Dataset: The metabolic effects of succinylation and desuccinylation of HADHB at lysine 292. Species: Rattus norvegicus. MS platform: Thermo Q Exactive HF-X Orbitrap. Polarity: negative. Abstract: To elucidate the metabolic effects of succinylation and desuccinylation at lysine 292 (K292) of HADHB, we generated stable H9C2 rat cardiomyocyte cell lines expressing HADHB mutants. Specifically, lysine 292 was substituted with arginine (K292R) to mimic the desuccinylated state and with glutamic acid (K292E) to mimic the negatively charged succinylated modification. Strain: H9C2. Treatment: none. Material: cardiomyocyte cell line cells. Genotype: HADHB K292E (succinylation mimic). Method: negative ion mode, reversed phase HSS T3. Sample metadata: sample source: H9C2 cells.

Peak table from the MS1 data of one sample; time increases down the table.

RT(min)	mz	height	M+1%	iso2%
3.09	225.007	3.3e6	-	-
3.09	278.994	1.1e6	-	-
3.09	226.007	5.7e5	-	-
3.09	108.044	4.9e5	-	-
3.09	196.060	4.6e5	-	-
3.10	618.806	5.8e5	67	-
3.11	612.273	3.4e6	56	-
3.11	83.024	3.0e6	-	-
3.11	163.039	8.6e5	-	-
3.11	203.092	6.5e5	-	-
3.11	167.034	5.4e5	-	-
3.12	611.836	1.5e6	97	-
3.12	475.204	4.9e5	-	-
3.12	121.038	4.8e5	-	-
3.14	134.864	1.6e6	-	-
3.14	688.420	1.0e6	42	38
3.14	79.956	6.2e5	-	-
3.14	408.176	6.2e5	-	-
3.14	258.134	4.7e5	-	-
3.14	635.815	4.6e5	-	-
3.15	96.975	9.2e5	-	-
3.15	711.843	4.4e5	-	-
3.15	460.174	4.4e5	-	-
3.15	652.441	4.2e5	-	-
3.16	158.081	2.2e6	-	-
3.16	473.259	2.0e6	39	-
3.16	449.215	1.2e6	-	-
3.16	874.410	6.8e5	-	-
3.16	313.073	6.2e5	-	-
3.16	194.988	5.1e5	-	-
3.16	329.046	4.4e5	-	-
3.17	236.095	1.0e6	-	-
3.17	289.027	8.0e5	-	-
3.17	387.223	7.2e5	-	-
3.17	687.345	7.0e5	-	-
3.19	566.264	6.8e5	-	-
3.19	351.027	5.7e5	-	-
3.19	555.315	4.3e5	-	-
3.20	132.867	1.5e6	-	-
3.20	215.092	6.3e5	-	-
3.21	277.155	1.2e6	-	-
3.21	423.171	4.9e5	-	-
3.22	410.564	1.7e6	-	-
3.22	673.372	1.3e6	87	-
3.22	149.024	1.2e6	-	-
3.24	577.293	1.0e6	109	-
3.24	864.394	6.4e5	50	-
3.24	711.364	4.7e5	-	-
3.25	333.111	3.5e6	17	-
3.25	479.196	2.3e6	29	-
3.25	900.316	4.3e5	-	-
3.26	449.656	5.4e5	-	-
3.26	369.088	4.5e5	-	-
3.28	83.024	3.3e6	-	-
3.28	106.040	2.7e6	-	-
3.28	118.040	2.0e6	-	-
3.28	593.275	1.7e6	59	-
3.28	92.024	4.9e5	-	-
3.29	878.339	2.1e6	49	25
3.29	517.287	1.8e6	-	-
3.30	231.081	4.9e6	9	-
3.30	740.891	1.4e6	59	-
3.30	493.241	8.1e5	-	-
3.30	705.374	6.8e5	-	-
3.30	380.159	5.2e5	-	-
3.31	185.081	2.6e6	-	-
3.31	197.093	1.1e6	-	-
3.31	213.074	9.6e5	-	-
3.31	96.976	7.8e5	-	-
3.31	526.787	7.5e5	68	-
3.31	392.073	7.4e5	-	-
3.31	192.958	7.0e5	-	-
3.33	125.023	2.3e6	-	-
3.33	784.146	1.3e6	35	-
3.34	193.006	1.4e6	-	-
3.34	674.349	1.1e6	-	-
3.34	751.824	8.2e5	87	-
3.35	780.412	8.6e5	92	-
3.35	379.084	8.4e5	-	-
3.35	185.027	7.0e5	-	-
3.35	96.962	6.4e5	-	-
3.35	222.090	5.5e5	-	-
3.35	923.490	4.9e5	-	-
3.35	618.847	4.4e5	-	-
3.36	213.963	3.7e6	-	-
3.36	717.413	1.3e6	60	-
3.36	277.017	9.4e5	-	-
3.36	468.145	8.7e5	-	-
3.36	411.062	6.5e5	-	-
3.36	493.223	6.2e5	-	-
3.36	268.117	5.3e5	-	-
3.38	172.097	2.2e6	-	-
3.38	192.066	1.6e6	20	-
3.38	525.277	1.0e6	-	-
3.38	494.223	4.2e5	-	-
3.39	731.414	1.2e6	83	-
3.39	500.236	4.6e5	-	-
3.40	467.205	2.2e6	36	32
3.40	391.571	2.0e6	-	-
3.40	379.587	4.1e5	-	-
3.41	431.227	2.1e6	28	-
3.41	561.313	1.2e6	-	-
3.41	491.251	5.5e5	-	-
3.41	537.266	5.5e5	-	-
3.43	296.093	4.4e6	14	-
3.43	240.124	2.5e6	-	-
3.43	372.087	2.4e6	-	-
3.43	436.121	2.0e6	24	14
3.43	153.018	1.1e6	-	-
3.43	394.069	9.4e5	-	-
3.43	138.055	9.3e5	-	-
3.43	795.439	5.2e5	-	-
3.43	240.484	4.2e5	-	-
3.44	202.107	1.7e6	-	-
3.44	321.095	8.6e5	-	-
3.44	607.833	5.7e5	-	-
3.44	678.845	4.9e5	-	-
3.44	418.165	4.7e5	-	-
3.45	479.194	9.2e5	-	-
3.45	172.142	8.0e5	-	-
3.45	435.225	6.6e5	-	-
3.46	348.192	6.7e5	-	-
3.46	390.169	6.3e5	-	-
3.46	456.090	5.7e5	-	-
3.46	769.410	4.9e5	-	-
3.48	811.377	8.7e5	-	-
3.48	508.145	5.3e5	-	-
3.49	364.186	1.2e6	-	-
3.49	229.054	8.6e5	-	-
3.49	409.059	7.1e5	-	-
3.49	632.326	5.8e5	-	-
3.49	330.203	4.4e5	-	-
3.50	439.074	1.8e6	21	-
3.50	385.129	1.2e6	-	-
3.50	310.111	6.1e5	-	-
3.50	768.907	4.6e5	-	-
3.50	366.179	4.5e5	-	-
3.51	351.101	5.1e6	19	-
3.51	462.189	2.0e6	27	-
3.51	99.044	1.3e6	-	-
3.51	564.302	1.2e6	-	-
3.51	797.434	1.1e6	92	-
3.51	787.422	9.1e5	-	-
3.51	527.274	6.7e5	-	-
3.51	288.127	6.2e5	-	-
3.51	508.139	5.3e5	-	-
3.51	291.144	5.2e5	-	-
3.51	167.037	4.9e5	-	-
3.51	215.198	4.8e5	-	-
3.51	387.079	4.7e5	-	-
3.53	455.093	7.9e5	-	-
3.53	605.339	6.9e5	-	-
3.53	586.210	4.6e5	-	-
3.53	282.251	4.3e5	-	-
3.54	199.097	4.6e6	11	-
3.54	638.317	2.0e6	78	-
3.54	863.467	1.4e6	125	-
3.54	137.071	5.2e5	-	-
3.54	76.777	4.8e5	-	-
3.54	151.076	4.5e5	-	-
3.55	449.077	2.0e6	19	-
3.55	245.048	2.0e6	-	-
3.55	706.390	1.5e6	65	-
3.55	775.428	1.5e6	73	-
3.55	127.075	1.5e6	-	-
3.55	706.320	6.3e5	-	-
3.55	181.009	6.2e5	-	-
3.56	373.083	3.1e6	25	-
3.56	602.798	2.2e6	66	-
3.56	179.070	1.8e6	-	-
3.56	273.124	1.6e6	-	-
3.56	471.061	1.2e6	-	-
3.56	329.094	1.2e6	-	-
3.56	164.034	8.5e5	-	-
3.56	255.052	7.1e5	-	-
3.56	350.185	5.4e5	-	-
3.56	437.216	4.8e5	-	-
3.56	493.040	4.5e5	-	-
3.58	357.121	7.0e5	-	-
3.58	111.080	6.2e5	-	-
3.58	335.126	4.5e5	-	-
3.58	413.276	4.1e5	-	-
3.59	145.086	2.6e6	-	-
3.59	198.082	1.7e6	-	-
3.59	206.082	1.1e6	-	-
3.59	632.848	7.4e5	-	-
3.59	314.208	6.8e5	-	-
3.59	163.075	5.1e5	-	-
3.59	431.042	4.3e5	-	-
3.59	305.160	4.2e5	-	-
3.60	154.091	3.3e6	11	-
3.60	585.754	1.1e6	71	-
3.60	195.064	8.9e5	-	-
3.60	642.293	6.8e5	-	-
3.60	790.429	4.6e5	-	-
3.60	202.053	4.1e5	-	-
3.61	878.410	1.0e6	-	-
3.61	504.203	7.8e5	-	-
3.61	137.060	5.7e5	-	-
3.61	296.093	5.3e5	-	-
3.63	270.117	7.6e5	-	-
3.63	156.073	4.5e5	-	-
3.63	255.088	4.2e5	-	-
3.64	165.054	2.2e6	-	-
3.64	113.060	1.7e6	-	-
3.64	236.092	1.5e6	-	-
3.64	267.100	5.7e5	-	-
3.64	188.951	4.2e5	-	-
3.65	493.265	1.0e6	-	-
3.65	183.065	8.3e5	-	-
3.65	139.075	5.6e5	-	-
3.65	360.159	5.0e5	-	-
3.66	434.160	3.3e6	21	-
3.66	225.007	7.3e5	-	-
3.66	562.758	6.9e5	-	-
3.66	412.067	4.1e5	-	-
3.68	120.045	5.6e6	7	-
3.68	135.044	5.2e6	11	-
3.68	639.331	7.3e5	74	-
3.68	136.862	6.8e5	-	-
3.68	317.117	6.7e5	-	-
3.69	241.106	1.2e6	-	-
3.69	681.875	7.0e5	-	-
3.69	253.074	5.6e5	-	-
3.70	153.030	6.7e5	-	-
3.71	792.904	9.2e5	96	-
3.73	445.674	2.4e6	41	-
3.73	136.016	2.2e6	-	-
3.73	892.350	1.3e6	63	-
3.73	510.328	7.9e5	-	-
3.73	119.049	4.9e5	-	-
3.73	215.032	4.1e5	-	-
3.74	187.006	1.9e6	-	-
3.74	136.039	9.7e5	-	-
3.74	438.134	4.7e5	-	-
3.75	476.169	1.5e6	25	-
3.75	228.069	1.1e6	-	-
3.75	207.011	8.7e5	-	-
3.75	621.825	6.4e5	89	-
3.75	143.990	4.9e5	-	-
3.75	434.194	4.8e5	-	-
3.76	627.330	8.9e5	82	-
3.76	243.124	6.0e5	-	-
3.76	210.929	4.6e5	-	-
3.78	653.230	7.6e5	-	-
3.79	202.090	1.8e6	24	-
3.79	146.024	9.7e5	-	-
3.79	282.966	5.6e5	-	-
3.79	155.045	4.8e5	-	-
3.80	513.155	1.2e6	30	-
3.80	631.270	8.9e5	51	-
3.80	189.033	6.0e5	-	-
3.80	177.040	5.0e5	-	-
3.82	93.033	3.7e6	7	-
3.82	179.034	1.4e6	-	-
3.82	177.055	1.2e6	-	-
3.82	255.009	8.4e5	-	-
3.82	181.050	6.7e5	-	-
3.82	177.091	4.3e5	-	-
3.83	367.174	6.1e5	-	-
3.83	565.260	5.4e5	-	-
3.83	153.055	4.7e5	-	-
3.83	204.066	4.3e5	-	-
3.84	688.604	2.3e6	92	-
3.84	424.154	1.1e6	-	-
3.84	215.128	4.8e5	-	-
3.84	254.959	4.5e5	-	-
3.84	595.250	4.2e5	-	-
3.85	288.127	1.1e6	-	-
3.85	151.025	9.6e5	-	-
3.85	500.114	5.7e5	-	-
3.87	211.097	1.3e6	-	-
3.87	337.079	8.1e5	-	-
3.87	197.081	6.6e5	-	-
3.87	193.086	6.6e5	-	-
3.87	225.112	5.6e5	-	-
3.87	272.089	5.1e5	-	-
3.88	123.044	1.6e6	-	-
3.88	149.096	5.4e5	-	-
3.88	154.013	4.8e5	-	-
3.88	143.020	4.4e5	-	-
3.89	345.074	7.5e5	-	-
3.89	200.128	6.4e5	-	-
3.89	473.163	5.5e5	-	-
3.90	131.071	3.8e6	8	-
3.90	261.135	5.7e5	-	-
3.92	217.107	7.8e5	-	-
3.92	121.038	5.5e5	-	-
3.92	176.092	5.1e5	-	-
3.93	371.060	1.4e6	24	-
3.93	239.091	1.0e6	-	-
3.93	201.113	9.1e5	-	-
3.93	518.216	7.5e5	-	-
3.93	473.004	6.6e5	-	-
3.93	405.088	6.4e5	-	-
3.93	197.808	4.4e5	-	-
3.94	494.164	1.6e6	18	-
3.94	172.105	1.1e6	-	-
3.94	558.213	5.7e5	-	-
3.94	261.961	5.6e5	-	-
3.94	144.991	5.1e5	-	-
3.94	146.965	5.0e5	-	-
3.94	321.154	4.7e5	-	-
3.95	217.002	2.7e6	-	-
3.95	155.001	1.6e6	-	-
3.95	343.087	1.2e6	-	-
3.95	530.126	1.0e6	-	-
3.95	411.006	7.9e5	-	-
3.95	134.024	7.6e5	-	-
3.95	644.817	7.5e5	67	-
3.95	119.038	7.0e5	-	-
3.95	389.115	5.3e5	-	-
3.95	667.243	5.0e5	-	-
3.97	871.932	1.7e6	74	-
3.97	237.076	1.5e6	-	-
3.97	470.158	1.4e6	25	-
3.97	375.030	1.1e6	-	-
3.97	432.180	1.0e6	-	-
3.97	225.007	6.5e5	-	-
3.97	365.072	6.0e5	-	-
3.97	502.233	5.7e5	-	-
3.97	362.106	4.3e5	-	-
3.98	236.970	5.4e5	-	-
3.98	195.102	5.3e5	-	-
3.98	175.097	5.0e5	-	-
3.98	141.029	4.2e5	-	-
3.99	667.317	1.3e6	-	-
3.99	188.107	6.4e5	-	-
3.99	266.086	6.1e5	-	-
3.99	201.025	5.3e5	-	-
3.99	126.030	4.1e5	-	-
3.99	334.114	4.1e5	-	-
4.00	165.996	7.0e5	-	-
4.00	159.893	4.2e5	-	-
4.00	166.016	4.2e5	-	-
4.02	313.094	4.5e6	15	-
4.02	303.138	1.2e6	-	-
4.02	139.039	6.8e5	-	-
4.02	257.239	5.6e5	-	-
4.02	255.086	4.9e5	-	-
4.02	138.027	4.8e5	-	-
4.03	628.343	1.2e6	62	-
4.03	299.005	4.4e5	-	-
4.04	357.154	3.7e6	17	-
4.04	333.112	2.1e6	-	-
4.04	294.480	7.2e5	-	-
4.04	88.011	5.9e5	-	-
4.04	160.040	4.5e5	-	-
4.05	189.113	1.6e6	-	-
4.05	891.865	1.5e6	92	-
4.05	335.108	8.8e5	-	-
4.05	602.201	7.9e5	-	-
4.05	508.145	7.9e5	-	-
4.05	211.133	5.5e5	-	-
4.05	287.150	4.8e5	-	-
4.07	638.275	9.0e5	-	-
4.07	97.065	9.0e5	-	-
4.07	155.107	5.5e5	-	-
4.07	209.047	4.8e5	-	-
4.08	297.000	1.5e6	-	-
4.09	300.971	3.1e6	-	-
4.09	492.987	2.1e6	-	-
4.09	382.975	1.5e6	-	-
4.09	249.986	1.3e6	-	-
4.09	466.130	1.2e6	-	-
4.09	336.948	9.8e5	-	-
4.09	249.078	6.1e5	-	-
4.10	317.002	5.7e6	13	-
4.10	266.989	5.4e6	-	-
4.10	292.960	4.8e6	-	-
4.10	248.979	3.2e6	-	-
4.10	233.990	3.0e6	-	-
4.10	314.967	2.9e6	-	-
4.10	558.986	2.6e6	35	-
4.10	90.034	1.9e6	-	-
4.10	360.992	1.5e6	-	-
4.10	250.995	1.5e6	-	-
4.10	199.133	1.3e6	-	-
4.10	219.022	1.2e6	-	-
4.10	269.249	9.7e5	-	-
4.12	354.958	2.7e6	-	-
4.12	294.956	1.8e6	-	-
4.12	147.044	1.3e6	-	-
4.12	398.948	1.1e6	-	-
4.12	193.050	6.6e5	-	-
4.13	240.042	5.5e6	-	-
4.13	239.059	5.1e6	-	-
4.13	150.008	3.5e6	-	-
4.13	203.014	3.3e6	-	-
4.13	199.169	1.6e6	-	-
4.13	229.011	1.1e6	-	-
4.13	89.027	1.0e6	-	-
4.14	223.028	2.3e6	-	-
4.14	316.963	1.4e6	-	-
4.14	242.039	1.3e6	-	-
4.15	384.049	2.8e6	-	-
4.15	285.074	2.3e6	-	-
4.17	169.086	4.8e6	-	-
4.17	223.074	2.2e6	-	-
4.17	163.039	1.7e6	-	-
